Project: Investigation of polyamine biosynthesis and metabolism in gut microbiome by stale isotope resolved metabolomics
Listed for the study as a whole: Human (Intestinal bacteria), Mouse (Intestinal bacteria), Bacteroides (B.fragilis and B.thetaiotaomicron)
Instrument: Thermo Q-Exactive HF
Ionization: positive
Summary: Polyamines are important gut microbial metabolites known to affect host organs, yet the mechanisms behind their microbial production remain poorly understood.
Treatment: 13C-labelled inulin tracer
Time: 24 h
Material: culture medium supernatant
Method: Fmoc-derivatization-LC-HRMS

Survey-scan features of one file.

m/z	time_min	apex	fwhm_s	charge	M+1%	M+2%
106.9922	1.77	5.6e5	14	-	-	-
128.9508	1.78	1.2e6	8	-	-	-
301.0579	1.78	6.5e5	403	-	-	-
81.0704	1.80	2.3e6	3	-	-	-
149.0447	1.80	6.3e5	2	-	-	-
121.1012	1.80	9.5e5	5	-	-	-
85.0653	1.81	1.1e6	68	-	-	-
188.0738	1.81	9.0e5	7	1	11	-
136.0214	1.82	1.8e6	2	-	-	-
130.9663	1.82	6.7e5	7	-	-	-
79.0548	1.82	2.0e6	9	-	-	-
130.1540	1.82	4.8e5	8	-	-	-
87.0809	1.83	8.2e5	2	-	-	-
109.1014	1.83	5.8e5	19	-	-	-
130.1226	1.83	7.5e5	4	-	-	-
130.0080	1.84	9.2e5	2	1	3	-
239.1485	1.85	1.3e6	7	1	13	-
143.0394	1.85	4.8e5	13	-	-	-
87.0809	1.86	8.9e5	8	-	-	-
284.2064	1.86	5.2e5	6	-	-	-
102.1280	1.87	1.3e6	1	-	-	-
88.0762	1.87	5.5e5	3	-	-	-
114.0916	1.87	2.4e6	2	-	-	-
197.1283	1.88	8.4e5	7	1	13	-
130.1227	1.88	6.8e5	5	-	-	-
130.9663	1.88	6.2e5	3	-	-	-
183.1126	1.88	4.8e5	13	-	-	-
136.0214	1.88	2.0e6	7	-	-	-
129.1274	1.89	9.8e5	20	-	-	-
130.0080	1.89	9.2e5	5	-	-	-
83.0861	1.89	8.1e5	3	-	-	-
237.1206	1.89	7.7e5	6	-	-	-
169.1334	1.89	7.2e5	7	1	15	-
106.9922	1.89	6.3e5	30	-	-	-
91.0394	1.90	2.0e6	8	-	-	-
135.1167	1.90	1.4e6	6	-	-	-
155.0813	1.92	1.8e6	7	1	8	-
139.1116	1.92	1.6e6	15	-	-	-
102.1280	1.92	1.4e6	7	-	-	-
203.0846	1.92	1.2e6	6	1	9	5
128.9508	1.92	1.2e6	8	-	-	-
120.0237	1.92	1.0e6	20	-	-	-
143.0394	1.92	4.6e5	7	-	-	-
80.0500	1.93	1.1e6	4	-	-	-
149.0447	1.93	6.0e5	3	-	-	-
130.1540	1.93	5.2e5	11	-	-	-
130.9663	1.94	6.2e5	2	-	-	-
79.0548	1.95	2.0e6	2	-	-	-
130.0080	1.95	9.0e5	2	-	-	-
142.0861	1.95	5.8e5	7	1	9	-
81.0705	1.96	2.2e6	2	-	-	-
121.1012	1.96	9.5e5	6	-	-	-
111.1170	1.96	6.1e5	264	-	-	-
128.9508	1.96	1.1e6	10	-	-	-
80.0500	1.98	1.2e6	2	-	-	-
149.9773	1.98	6.6e5	22	-	-	-
115.0391	1.98	9.1e5	2	-	-	-
79.0548	1.99	1.9e6	2	-	-	-
91.0394	1.99	1.8e6	1	-	-	-
136.0214	1.99	1.9e6	7	-	-	-
149.0447	1.99	6.2e5	5	-	-	-
102.1280	2.00	1.4e6	24	-	-	-
88.0761	2.00	5.7e5	9	-	-	-
80.0500	2.00	1.2e6	10	-	-	-
129.1274	2.01	8.6e5	3	-	-	-
79.0548	2.03	2.1e6	8	-	-	-
91.0394	2.03	2.0e6	6	-	-	-
101.0964	2.03	1.8e6	5	-	-	-
115.0391	2.03	1.7e6	6	-	-	-
135.1167	2.03	1.5e6	17	-	-	-
87.0809	2.03	8.8e5	7	-	-	-
97.1015	2.03	6.6e5	4	-	-	-
141.1020	2.03	6.6e5	7	1	11	-
133.0316	2.03	5.0e5	7	1	13	-
130.1541	2.03	5.4e5	8	-	-	-
139.1115	2.04	1.5e6	6	-	-	-
208.0457	2.04	5.2e5	7	-	-	-
83.0860	2.06	8.3e5	29	-	-	-
130.0079	2.06	9.6e5	7	-	-	-
130.9663	2.07	6.0e5	8	-	-	-
136.0214	2.07	1.9e6	2	-	-	-
130.1226	2.07	6.9e5	5	-	-	-
172.1329	2.08	5.2e5	7	-	-	-
101.0964	2.08	1.6e6	3	-	-	-
149.0447	2.08	6.2e5	2	-	-	-
129.1274	2.09	9.1e5	15	-	-	-
109.1014	2.10	6.3e5	13	-	-	-
91.0394	2.10	1.9e6	3	1	5	-
130.9663	2.10	6.6e5	3	-	-	-
97.0651	2.10	5.4e5	25	-	-	-
120.0236	2.11	9.3e5	3	-	-	-
203.1176	2.11	4.4e5	7	-	-	-
201.1231	2.14	2.6e6	8	-	-	-
136.0215	2.15	1.6e6	3	-	-	-
87.0809	2.15	8.0e5	4	-	-	-
91.0394	2.15	1.9e6	3	-	-	-
128.9508	2.15	1.1e6	2	-	-	-
130.0079	2.15	9.5e5	8	-	-	-
101.0964	2.16	1.7e6	1	-	-	-
149.0447	2.16	6.0e5	4	-	-	-
